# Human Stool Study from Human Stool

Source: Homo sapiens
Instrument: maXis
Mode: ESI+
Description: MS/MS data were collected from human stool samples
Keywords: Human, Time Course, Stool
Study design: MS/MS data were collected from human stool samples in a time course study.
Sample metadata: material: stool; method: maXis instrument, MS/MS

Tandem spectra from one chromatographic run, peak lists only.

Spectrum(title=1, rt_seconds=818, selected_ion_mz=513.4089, msms=[(125.060,0.03),(137.063,0.03),(181.078,0.03),(183.033,0.03),(214.852,0.03),(231.121,0.03),(283.277,0.03),(464.221,0.03),(469.241,0.03),(513.406,1.00)])

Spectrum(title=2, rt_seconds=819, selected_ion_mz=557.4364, msms=[(163.125,0.06),(212.904,0.06),(275.945,0.05),(318.256,0.05),(327.227,0.05),(436.182,0.06),(450.394,0.05),(458.057,0.06),(468.234,0.06),(557.433,1.00)])

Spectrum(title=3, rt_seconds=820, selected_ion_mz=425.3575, msms=[(142.995,0.04),(145.015,0.09),(155.040,0.06),(174.990,0.14),(181.052,0.05),(186.985,0.07),(191.003,0.06),(199.027,0.05),(245.079,0.05),(425.358,1.00)])

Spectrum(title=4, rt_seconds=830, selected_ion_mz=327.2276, msms=[(220.867,0.24),(230.862,0.19),(230.895,0.15),(233.867,0.12),(233.897,0.33),(235.887,0.14),(244.894,0.13),(245.870,0.14),(325.152,0.14),(327.227,1.00)])

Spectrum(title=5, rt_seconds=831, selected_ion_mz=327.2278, msms=[(115.966,0.18),(215.889,0.21),(217.087,0.14),(220.864,0.16),(243.884,0.14),(244.880,0.17),(245.883,0.26),(285.177,0.15),(325.210,0.13),(327.227,1.00)])

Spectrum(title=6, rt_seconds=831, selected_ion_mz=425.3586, msms=[(116.976,0.06),(163.082,0.06),(165.089,0.06),(170.992,0.07),(190.002,0.06),(231.073,0.07),(320.789,0.07),(359.202,0.09),(387.146,0.06),(425.357,1.00)])

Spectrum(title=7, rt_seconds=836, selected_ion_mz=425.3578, msms=[(116.974,0.11),(123.114,0.10),(124.967,0.11),(158.994,0.10),(163.110,0.12),(170.991,0.14),(189.014,0.12),(251.105,0.11),(381.231,0.10),(425.356,1.00)])

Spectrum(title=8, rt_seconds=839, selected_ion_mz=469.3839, msms=[(108.089,0.11),(184.983,0.15),(185.987,0.11),(201.995,0.11),(210.132,0.11),(267.193,0.14),(269.140,0.11),(353.202,0.11),(414.263,0.11),(469.384,1.00)])

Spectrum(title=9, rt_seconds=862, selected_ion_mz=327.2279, msms=[(112.992,0.18),(158.968,0.18),(215.890,0.43),(228.891,0.30),(233.895,0.20),(235.891,0.24),(239.873,0.22),(285.212,0.17),(325.211,0.23),(327.230,1.00)])

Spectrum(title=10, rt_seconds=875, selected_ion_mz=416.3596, msms=[(95.083,0.11),(150.071,0.19),(151.074,1.00),(152.079,0.26),(177.085,0.13),(191.103,0.15),(192.104,0.13),(205.127,0.18),(387.185,0.14),(416.361,0.18)])

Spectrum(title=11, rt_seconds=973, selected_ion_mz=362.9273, msms=[(90.980,0.08),(124.087,0.12),(147.068,0.09),(158.964,1.00),(226.951,0.39),(247.144,0.07),(253.023,0.08),(266.123,0.08),(322.335,0.07),(361.261,0.08)])

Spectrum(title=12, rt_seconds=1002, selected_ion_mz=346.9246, msms=[(172.863,0.36),(190.872,1.00),(200.870,0.30),(208.881,0.64),(218.866,0.32),(221.915,0.31),(226.894,0.69),(246.863,0.43),(264.869,0.33),(282.880,0.34)])

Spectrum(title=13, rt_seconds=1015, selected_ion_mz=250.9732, msms=[(113.965,0.14),(115.959,1.00),(131.930,0.13),(133.971,0.35),(152.944,0.25),(155.975,0.13),(166.949,0.14),(176.942,0.14),(185.928,0.15),(226.917,0.17)])

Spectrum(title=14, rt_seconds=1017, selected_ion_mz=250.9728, msms=[(73.896,0.09),(113.963,0.12),(115.960,1.00),(133.971,0.17),(146.899,0.08),(167.918,0.09),(169.938,0.11),(197.917,0.10),(208.818,0.09),(238.905,0.10)])
